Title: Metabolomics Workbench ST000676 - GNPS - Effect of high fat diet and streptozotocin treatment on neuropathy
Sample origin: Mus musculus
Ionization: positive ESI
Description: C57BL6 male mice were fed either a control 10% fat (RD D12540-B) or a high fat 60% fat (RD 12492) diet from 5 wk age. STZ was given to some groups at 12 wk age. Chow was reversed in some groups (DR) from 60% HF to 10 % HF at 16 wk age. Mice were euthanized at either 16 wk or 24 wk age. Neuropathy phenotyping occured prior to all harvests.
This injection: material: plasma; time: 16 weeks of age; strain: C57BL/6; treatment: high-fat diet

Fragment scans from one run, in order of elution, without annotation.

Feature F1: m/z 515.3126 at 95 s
# weak (0-10%)
86.098	104.108	162.946	184.071	236.985	240.101	260.924	313.273	316.954	419.187	419.252	431.192	432.190	475.214	476.775	478.261	479.329	485.774	486.282	496.336	513.677
# medium (10-30%)
478.330
# strong (30-100%)
515.312

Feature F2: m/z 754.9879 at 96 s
# weak (0-10%)
104.109	184.073	460.255	478.333	497.345	516.683	519.326	599.437
# medium (10-30%)
459.249	754.990
# strong (30-100%)
496.339	518.322

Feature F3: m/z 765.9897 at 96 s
# weak (0-10%)
104.108	460.255	534.307
# medium (10-30%)
459.248	519.328	765.982
# strong (30-100%)
518.322

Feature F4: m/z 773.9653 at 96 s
# weak (0-10%)
104.108	459.256	460.249	475.217	475.238	496.331	496.365	519.329	533.348	535.297	611.173
# medium (10-30%)
773.976
# strong (30-100%)
518.323	534.296

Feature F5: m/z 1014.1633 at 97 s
# weak (0-10%)
460.252	1011.416
# medium (10-30%)
459.247
# strong (30-100%)
518.321	519.324	1014.157

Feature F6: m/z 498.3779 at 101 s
# weak (0-10%)
86.098	87.101	106.113	125.001	127.004	166.063	258.110	259.114	260.115	313.274	314.277	315.279	421.263	478.328	496.763
# medium (10-30%)
104.108	105.111
# strong (30-100%)
184.074	185.077	186.078	480.336

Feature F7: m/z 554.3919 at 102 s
# weak (0-10%)
104.108	478.329
# medium (10-30%)
184.073	554.393
# strong (30-100%)
496.339

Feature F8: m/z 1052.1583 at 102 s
# weak (0-10%)
104.108	459.250	460.251	497.341	534.276	534.298	535.295	762.985	991.682	992.668	994.723	1015.685	1021.614	1021.646	1030.654
# medium (10-30%)
496.338	519.329	544.331	994.675	1013.629	1013.664	1014.667	1022.135	1039.665	1040.676
# strong (30-100%)
518.321	993.681	1052.156

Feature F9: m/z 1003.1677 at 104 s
# weak (0-10%)
104.108	459.246	492.352	497.323	497.351	510.349	513.210	518.322	519.315	522.369	523.349	534.286	535.310	544.338	544.392	545.344	546.353	560.312	985.524	993.614	993.661	993.695	999.945	999.981
# medium (10-30%)
496.342	992.676
# strong (30-100%)
991.672	1003.156

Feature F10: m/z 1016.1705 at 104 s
# weak (0-10%)
104.106	184.069	459.243	460.244	496.341	497.343	510.357	518.317	519.323	520.323	521.327	521.346	522.349	522.370	523.347	544.322	544.351	545.343	911.544	913.420	956.516	993.657	993.696
# medium (10-30%)
991.670	992.667	1013.646	1014.661
# strong (30-100%)
1016.156

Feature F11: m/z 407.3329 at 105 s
# weak (0-10%)
104.104	307.674	347.034	347.177
# medium (10-30%)
89.063	129.110	133.084	155.014	279.756	298.088
# strong (30-100%)
239.150	407.332

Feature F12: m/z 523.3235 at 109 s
# weak (0-10%)
60.084	86.098	87.102	125.001	166.063	258.111	259.114	339.292	446.275	521.694
# medium (10-30%)
105.111	340.294
# strong (30-100%)
104.108	184.074	185.077	505.350

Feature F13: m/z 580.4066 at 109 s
# weak (0-10%)
104.108	504.345
# medium (10-30%)
184.074	580.408
# strong (30-100%)
522.355

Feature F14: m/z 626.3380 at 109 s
# weak (0-10%)
104.109	184.075	262.083	339.292	566.364	568.344
# medium (10-30%)
463.222	566.319
# strong (30-100%)
485.263	544.335	626.337

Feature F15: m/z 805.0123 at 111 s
# weak (0-10%)
104.107	486.266	787.433
# medium (10-30%)
485.264	545.338	805.009
# strong (30-100%)
544.338

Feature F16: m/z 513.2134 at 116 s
# weak (0-10%)
184.073	185.078	186.078	250.982	393.184	495.352
# strong (30-100%)
457.151	513.214

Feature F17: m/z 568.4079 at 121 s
# weak (0-10%)
104.107	492.344
# medium (10-30%)
184.073	568.407
# strong (30-100%)
510.355

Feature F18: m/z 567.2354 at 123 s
# weak (0-10%)
104.109	403.275	433.153	447.265	447.287	451.218	473.259	507.220	507.305	508.241	508.267	508.375	510.389	525.240	526.238	532.341	549.247	550.280	565.433
# medium (10-30%)
59.063	509.376
# strong (30-100%)
567.236

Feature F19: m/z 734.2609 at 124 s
# weak (0-10%)
184.073	532.338	630.304	630.341	672.199	675.354
# medium (10-30%)
674.229	734.252
# strong (30-100%)
616.175

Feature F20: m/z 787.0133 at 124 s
# weak (0-10%)
104.108	184.073	474.267	489.223	490.208	491.224	510.332	510.387	511.361	511.384	522.337	531.268	531.348	533.330	533.349	553.265	633.272	681.152	725.272	727.247	727.301	728.392	743.206
# medium (10-30%)
473.268	510.351	787.007
# strong (30-100%)
532.337

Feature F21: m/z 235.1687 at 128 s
# weak (0-10%)
57.073	98.976	123.046	205.099	218.116	219.130
# medium (10-30%)
179.108	220.124
# strong (30-100%)
235.168

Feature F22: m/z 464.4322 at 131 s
# weak (0-10%)
57.077	69.073	123.116	155.015	173.023	223.058	224.063	292.322	326.980	343.012	345.213	446.302	447.334	447.365
# medium (10-30%)
292.299	310.314
# strong (30-100%)
88.113	171.138	464.432

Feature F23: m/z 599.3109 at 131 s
# weak (0-10%)
69.047	111.092	133.065	163.116	184.075	219.176	235.150	243.104	263.129	279.113	307.116	397.202	411.181	470.231	526.286	582.261	582.368
# medium (10-30%)
119.085
# strong (30-100%)
531.274	599.310

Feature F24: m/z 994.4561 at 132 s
# weak (0-10%)
321.031	546.362	921.329	921.374	991.256
# medium (10-30%)
377.090	433.151	865.294	977.424
# strong (30-100%)
489.216	506.243	994.453

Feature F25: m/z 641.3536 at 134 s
# weak (0-10%)
59.064	109.073	111.059	153.104	153.135	153.147	385.173	511.181	524.362	531.288	546.350	547.354	581.410
# medium (10-30%)
184.072	301.141	524.391
# strong (30-100%)
111.093

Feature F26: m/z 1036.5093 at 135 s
# weak (0-10%)
119.085	307.121	397.202	411.181	489.210	506.247	506.361	529.616	546.349	547.257	547.339	547.369	548.368
# strong (30-100%)
531.273	548.299	1036.503

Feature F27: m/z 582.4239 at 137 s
# weak (0-10%)
506.360
# medium (10-30%)
184.073	582.426
# strong (30-100%)
524.370

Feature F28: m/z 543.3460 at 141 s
# weak (0-10%)
86.099	104.108	162.947	184.074	236.982	240.099	260.921	316.956	323.225	341.305	342.310	346.009	373.200	447.223	447.297	459.222	477.224	484.259	503.251	504.803	506.292	507.365	513.809	514.307	524.378	541.624
# medium (10-30%)
506.360
# strong (30-100%)
543.345

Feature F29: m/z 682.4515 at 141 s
# weak (0-10%)
104.108	203.008	262.084	384.188	459.212	503.260	506.284	506.323	524.362	524.382	543.339	546.373	554.837	562.316	605.197	623.324	635.214	664.240	664.270
# medium (10-30%)
682.456
# strong (30-100%)
554.336	622.336

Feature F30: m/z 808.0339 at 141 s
# weak (0-10%)
104.107	488.283
# medium (10-30%)
487.279	547.356	808.035
# strong (30-100%)
546.354
